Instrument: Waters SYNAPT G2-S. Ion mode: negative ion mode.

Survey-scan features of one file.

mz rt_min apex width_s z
189.988 3.05 2.3e2 8 -
463.124 3.05 1.4e2 9 -
129.091 3.07 4.4e2 8 -
617.148 3.07 4.0e2 4 -
295.130 3.07 3.1e2 16 -
625.134 3.07 2.9e2 6 -
567.042 3.08 1.7e3 4 -
371.131 3.08 1.7e3 5 1
469.075 3.08 1.5e3 4 -
113.024 3.08 1.5e3 5 -
545.060 3.08 1.4e3 4 -
433.112 3.08 1.2e3 7 -
199.097 3.08 1.1e3 5 -
397.151 3.08 8.0e2 4 -
715.095 3.08 7.2e2 4 -
165.019 3.08 7.1e2 4 -
258.133 3.08 5.9e2 4 -
364.178 3.08 3.7e2 12 -
346.133 3.08 3.3e2 7 -
169.122 3.08 2.7e2 7 -
503.100 3.08 2.5e2 4 -
392.137 3.08 2.4e2 5 -
243.032 3.08 1.7e2 15 -
369.190 3.10 7.9e2 3 -
365.183 3.10 4.7e2 7 -
348.147 3.10 3.7e2 8 -
145.013 3.10 1.9e2 14 -
269.139 3.10 1.8e2 14 -
190.048 3.10 1.8e2 10 -
257.082 3.10 1.8e2 5 -
321.154 3.10 1.2e2 5 -
240.084 3.12 1.4e3 6 -
302.056 3.12 1.3e3 6 -
359.133 3.12 1.1e3 4 -
289.165 3.12 6.9e2 8 -
373.149 3.12 6.5e2 6 -
172.991 3.12 5.7e2 4 -
191.019 3.12 4.1e2 24 -
536.128 3.12 3.8e2 6 -
256.050 3.12 3.7e2 5 -
380.178 3.12 3.4e2 8 -
209.045 3.15 8.5e2 5 -
319.210 3.15 3.3e2 6 -
386.945 3.15 2.7e2 9 -
503.144 3.15 1.4e2 6 -
362.026 3.15 1.2e2 15 -
211.061 3.16 1.2e3 6 -
592.176 3.16 4.6e2 4 -
262.112 3.16 4.5e2 4 -
269.102 3.16 4.2e2 4 -
216.909 3.16 3.8e2 17 -
318.137 3.16 2.9e2 8 -
255.050 3.16 2.1e2 7 -
431.192 3.16 1.9e2 16 -
469.171 3.16 1.5e2 11 -
260.148 3.16 1.5e2 8 -
197.118 3.16 1.4e2 9 -
447.189 3.18 2.2e2 11 -
317.157 3.18 1.8e2 7 -
363.165 3.20 1.4e3 8 -
248.093 3.20 9.1e2 4 -
236.094 3.20 4.8e2 6 -
399.038 3.20 3.8e2 30 -
418.212 3.20 2.6e2 5 -
162.022 3.20 2.3e2 7 -
230.011 3.20 2.2e2 11 -
429.177 3.20 1.3e2 9 -
256.977 3.20 1.1e2 6 -
195.066 3.20 9.1e1 7 -
276.090 3.22 7.3e2 3 -
346.096 3.22 6.3e2 12 -
223.061 3.22 4.9e2 9 -
243.123 3.22 4.7e2 13 -
402.185 3.22 4.3e2 5 -
347.134 3.22 4.2e2 6 -
418.206 3.22 4.0e2 7 -
417.212 3.22 3.9e2 8 -
380.062 3.22 2.7e2 10 -
405.176 3.22 2.3e2 10 -
223.097 3.22 2.2e2 6 -
481.100 3.22 1.3e2 10 -
272.054 3.23 1.5e3 4 -
195.113 3.23 1.2e3 4 -
401.063 3.23 1.0e3 4 -
278.107 3.23 9.8e2 10 -
381.040 3.23 5.0e2 4 -
270.007 3.23 2.9e2 8 -
366.022 3.23 2.7e2 26 -
320.936 3.23 2.6e2 38 -
540.115 3.23 2.0e2 9 -
265.105 3.23 1.8e2 9 -
439.161 3.23 1.7e2 8 -
359.171 3.25 1.0e3 4 -
271.155 3.25 8.4e2 4 -
310.127 3.25 4.0e2 6 -
385.150 3.25 3.8e2 6 -
335.171 3.25 3.1e2 6 -
193.034 3.25 2.5e2 25 -
419.030 3.25 2.0e2 22 -
199.133 3.25 1.6e2 9 -
637.106 3.25 1.5e2 8 -
435.224 3.27 9.7e2 5 -
301.164 3.27 3.3e2 7 -
389.182 3.27 3.0e2 10 -
364.166 3.27 1.5e2 11 -
186.929 3.27 1.3e2 13 -
230.086 3.27 1.3e2 9 -
433.113 3.28 1.6e3 6 1
525.271 3.28 5.0e2 4 -
511.048 3.28 3.5e2 5 -
321.120 3.28 3.3e2 14 -
386.190 3.28 3.2e2 5 -
248.900 3.28 2.8e2 20 -
152.917 3.28 2.4e2 11 -
284.149 3.28 1.8e2 11 -
290.065 3.28 1.5e2 5 -
258.134 3.30 9.0e2 5 -
467.059 3.30 7.6e2 6 1
269.045 3.30 7.4e2 7 -
238.072 3.30 7.1e2 5 -
407.192 3.30 2.6e2 7 -
220.992 3.30 2.6e2 6 -
453.174 3.30 2.5e2 13 -
193.036 3.30 1.9e2 12 -
441.177 3.30 1.7e2 18 -
205.983 3.30 9.0e1 7 -
359.133 3.33 8.6e2 8 -
180.912 3.33 5.1e2 24 -
543.043 3.33 3.2e2 6 -
254.102 3.33 2.6e2 7 -
342.099 3.33 2.3e2 14 -
216.998 3.33 1.5e2 8 -
320.117 3.35 1.8e3 17 -
224.092 3.35 8.4e2 3 -
425.180 3.35 6.1e2 10 -
429.211 3.35 3.4e2 7 -
215.128 3.35 3.0e2 23 -
124.048 3.35 2.7e2 8 -
499.160 3.36 1.5e3 4 -
383.133 3.36 1.1e3 4 -
597.127 3.36 1.0e3 5 -
545.164 3.36 8.0e2 4 -
244.993 3.36 7.3e2 7 -
277.128 3.36 6.8e2 6 1
248.093 3.36 5.6e2 6 -
561.131 3.36 4.3e2 6 -
421.026 3.36 3.2e2 4 -
539.126 3.36 2.4e2 10 -
320.933 3.36 2.2e2 10 -
285.061 3.36 2.1e2 19 -
299.104 3.36 1.4e2 11 -
222.077 3.38 1.6e3 14 1
336.041 3.38 1.5e3 3 -
365.018 3.38 1.4e3 43 -
306.007 3.38 1.2e3 3 -
461.109 3.38 1.0e3 7 -
139.040 3.38 4.6e2 30 -
308.154 3.38 3.8e2 8 -
178.051 3.38 3.8e2 8 -
299.109 3.38 1.7e2 17 -
379.180 3.38 1.5e2 18 -
151.040 3.38 1.5e2 8 -
372.148 3.38 1.1e2 7 -
197.081 3.40 1.5e3 4 -
113.024 3.40 1.5e3 4 -
175.024 3.40 1.2e3 6 -
399.166 3.40 1.1e3 7 1
153.091 3.40 5.4e2 3 -
240.980 3.40 3.2e2 6 -
331.141 3.40 2.7e2 6 -
306.138 3.40 2.3e2 8 -
451.143 3.40 1.2e2 4 -
237.040 3.42 1.1e3 6 -
200.129 3.42 1.1e3 4 -
435.222 3.42 1.0e3 3 1
219.067 3.42 9.7e2 4 -
115.003 3.42 3.4e2 6 -
356.990 3.42 3.3e2 4 -
275.103 3.42 2.4e2 4 -
461.072 3.42 2.0e2 6 -
189.989 3.42 1.6e2 15 -
375.168 3.42 1.5e2 16 -
215.090 3.42 1.2e2 8 -
405.213 3.43 1.4e3 5 1
332.117 3.43 7.0e2 13 -
647.230 3.43 6.5e2 4 1
185.081 3.43 5.8e2 6 -
349.202 3.43 5.6e2 3 -
387.000 3.43 5.0e2 11 -
269.140 3.43 3.8e2 5 -
486.116 3.43 3.4e2 7 -
205.007 3.43 3.2e2 40 -
277.002 3.43 2.6e2 8 -
415.156 3.43 2.4e2 5 -
367.012 3.43 2.0e2 14 -
387.171 3.43 1.7e2 6 -
247.154 3.45 1.2e3 3 -
456.193 3.45 1.0e3 8 -
517.160 3.45 1.0e3 8 -
508.156 3.45 6.2e2 7 -
282.134 3.45 3.4e2 8 -
264.123 3.45 3.4e2 6 -
283.154 3.45 2.9e2 10 -
447.022 3.45 1.2e2 18 -
327.108 3.47 1.1e3 7 -
204.998 3.47 9.9e2 40 -
186.113 3.47 9.7e2 6 -
377.146 3.47 5.4e2 9 -
529.133 3.47 2.3e2 9 -
399.127 3.47 1.7e2 14 -
375.038 3.47 1.2e2 11 -
407.099 3.48 7.9e2 4 -
489.105 3.48 7.4e2 4 -
388.179 3.48 3.1e2 6 -
306.993 3.48 3.1e2 8 -
301.165 3.48 3.1e2 8 -
245.140 3.48 3.1e2 11 -
403.198 3.48 2.8e2 11 -
167.071 3.48 2.4e2 25 -
146.961 3.48 2.2e2 10 -
655.202 3.48 1.8e2 6 -
255.050 3.48 1.6e2 10 -
637.102 3.48 1.3e2 9 -
130.087 3.48 1.2e2 10 -
334.094 3.48 8.4e1 10 -
160.040 3.51 1.7e3 5 1
116.050 3.51 1.3e3 5 -
141.091 3.51 1.2e3 5 -
433.114 3.51 1.1e3 4 -
207.064 3.51 1.1e3 5 -
471.092 3.51 9.4e2 5 -
363.166 3.51 5.7e2 7 -
547.078 3.51 5.6e2 5 -
523.178 3.51 5.5e2 6 -
130.966 3.51 5.1e2 34 -
491.120 3.51 4.1e2 7 -
569.125 3.51 2.7e2 6 -
333.192 3.51 2.5e2 11 -
445.163 3.51 2.1e2 10 -
187.097 3.51 2.0e2 13 -
627.102 3.51 1.6e2 7 -
261.134 3.53 7.0e2 5 -
353.033 3.53 4.4e2 16 -
493.216 3.53 1.6e2 7 -
274.009 3.53 9.8e1 9 -
174.956 3.55 1.1e3 21 -
467.060 3.55 4.0e2 5 -
217.145 3.55 3.6e2 5 -
252.085 3.55 2.6e2 11 -
152.917 3.55 2.4e2 14 -
125.024 3.55 2.3e2 14 -
171.103 3.55 2.1e2 7 -
247.019 3.55 1.5e2 10 -
286.000 3.55 1.3e2 6 -
280.971 3.55 1.2e2 14 -
371.081 3.56 1.6e3 4 -
309.145 3.56 1.1e3 3 -
240.124 3.56 9.4e2 11 -
269.045 3.56 4.9e2 8 -
258.134 3.56 4.8e2 4 -
331.128 3.56 2.9e2 3 -
186.929 3.56 2.5e2 16 -
389.147 3.56 2.2e2 10 -
242.140 3.58 1.5e3 4 -
321.155 3.58 9.2e2 6 -
469.075 3.58 6.4e2 4 -
231.124 3.58 4.5e2 11 -
380.176 3.58 3.6e2 11 -
378.201 3.58 2.0e2 5 -
240.130 3.58 1.9e2 6 -
197.082 3.58 1.7e2 12 -
273.171 3.58 1.7e2 6 -
287.151 3.58 1.3e2 9 -
385.187 3.60 1.8e3 4 -
328.085 3.60 3.3e2 5 -
453.174 3.60 2.8e2 4 -
220.001 3.60 1.8e2 11 -
313.165 3.60 1.2e2 15 -
489.068 3.62 1.2e3 4 -
144.045 3.62 9.1e2 4 -
359.134 3.62 6.3e2 4 -
413.144 3.62 5.8e2 4 -
162.023 3.62 2.0e2 9 -
297.099 3.62 1.4e2 7 -
196.885 3.62 1.3e2 20 -
383.170 3.63 1.4e3 6 -
239.129 3.63 9.5e2 8 -
193.035 3.63 6.4e2 7 -
377.196 3.63 6.2e2 9 -
177.094 3.63 4.0e2 4 -
401.090 3.63 1.9e2 8 -
345.158 3.63 1.6e2 14 -
171.139 3.65 7.2e2 6 -
402.995 3.65 6.3e2 36 -
271.154 3.65 4.0e2 8 -
304.046 3.65 3.4e2 7 -
280.119 3.65 2.9e2 5 -
227.038 3.65 2.4e2 31 -
267.997 3.65 9.1e1 7 -
277.129 3.67 1.8e3 4 -
336.074 3.67 1.4e3 7 -
471.091 3.67 2.9e2 7 -
449.202 3.67 2.5e2 12 -
284.021 3.67 2.5e2 5 -
266.141 3.67 2.1e2 8 -
315.057 3.67 1.9e2 8 -
183.102 3.67 1.2e2 10 -
273.076 3.70 6.8e2 5 -
867.238 3.70 5.3e2 4 -
193.991 3.70 4.1e2 14 -
270.008 3.70 3.2e2 8 -
383.010 3.70 3.1e2 23 -
227.164 3.70 2.8e2 6 -
179.034 3.70 2.5e2 16 -
150.001 3.70 2.2e2 18 -
517.045 3.71 1.4e3 5 -
241.087 3.71 1.3e3 5 -
175.097 3.71 1.0e3 3 -
445.077 3.71 7.6e2 6 1
553.040 3.71 5.9e2 5 -
435.223 3.71 4.9e2 7 -
121.029 3.71 3.5e2 5 -
540.120 3.71 2.9e2 19 -
309.101 3.71 2.8e2 24 -
417.984 3.71 1.7e2 8 -
375.165 3.71 1.5e2 12 -
367.017 3.73 1.7e2 11 -
447.026 3.73 1.6e2 13 -
300.018 3.75 9.0e2 27 -
311.148 3.75 3.5e2 4 -
622.191 3.75 3.2e2 6 -
366.020 3.75 2.4e2 14 -
529.069 3.75 2.2e2 7 -
866.214 3.75 1.8e2 8 -
441.177 3.75 1.6e2 8 -
419.030 3.75 1.3e2 18 -
355.103 3.76 1.6e3 3 1
445.105 3.76 8.3e2 4 -
286.989 3.76 4.0e2 4 -
895.197 3.76 2.9e2 8 -
137.024 3.76 2.5e2 10 -
385.149 3.76 1.8e2 12 -
338.042 3.76 1.4e2 10 -
545.056 3.78 1.5e3 4 -
879.219 3.78 1.4e3 4 -
674.151 3.78 1.2e3 4 -
258.992 3.78 9.6e2 14 1
288.020 3.78 5.8e2 5 -
567.039 3.78 5.3e2 4 -
131.050 3.78 4.3e2 4 -
193.051 3.78 3.3e2 28 -
247.012 3.78 3.3e2 12 -
361.024 3.78 3.2e2 16 -
339.991 3.78 3.1e2 4 -
260.000 3.78 3.1e2 4 -
896.193 3.78 2.9e2 4 -
385.986 3.78 2.4e2 5 -
362.166 3.78 2.1e2 10 -
248.005 3.78 1.7e2 23 -
273.007 3.80 9.6e2 44 -
193.035 3.80 6.8e2 4 -
499.110 3.80 5.3e2 4 -
348.149 3.80 2.8e2 13 -
363.166 3.80 2.3e2 12 -
214.966 3.80 1.4e2 29 -
271.060 3.82 6.7e2 11 -
547.147 3.82 4.4e2 5 -
269.139 3.82 4.3e2 6 -
271.118 3.82 3.4e2 4 -
213.965 3.82 2.8e2 10 -
1078.272 3.82 2.4e2 8 -
242.140 3.83 1.5e3 5 -
658.158 3.83 1.0e3 7 1
306.996 3.83 6.9e2 16 -
397.020 3.83 6.9e2 12 -
920.201 3.83 6.0e2 4 -
471.040 3.83 2.4e2 5 -
213.962 3.83 2.3e2 9 -
419.004 3.83 1.8e2 11 -
232.977 3.83 1.5e2 15 -
636.178 3.85 1.4e3 8 1
455.075 3.85 1.2e3 6 1
516.039 3.85 8.5e2 5 -
399.109 3.85 7.1e2 5 -
121.029 3.85 6.0e2 6 -
135.045 3.85 5.0e2 7 -
971.164 3.85 4.5e2 5 -
243.124 3.85 4.4e2 6 -
569.061 3.85 3.8e2 7 -
339.054 3.85 3.6e2 10 -
472.047 3.85 3.6e2 5 -
508.092 3.85 2.2e2 5 -
103.002 3.85 2.1e2 8 -
477.077 3.85 2.1e2 5 -
321.155 3.88 1.7e3 4 -
245.139 3.88 8.0e2 6 -
218.048 3.88 6.1e2 12 -
211.061 3.88 5.9e2 17 -
559.051 3.88 5.1e2 7 -
336.147 3.88 4.6e2 17 -
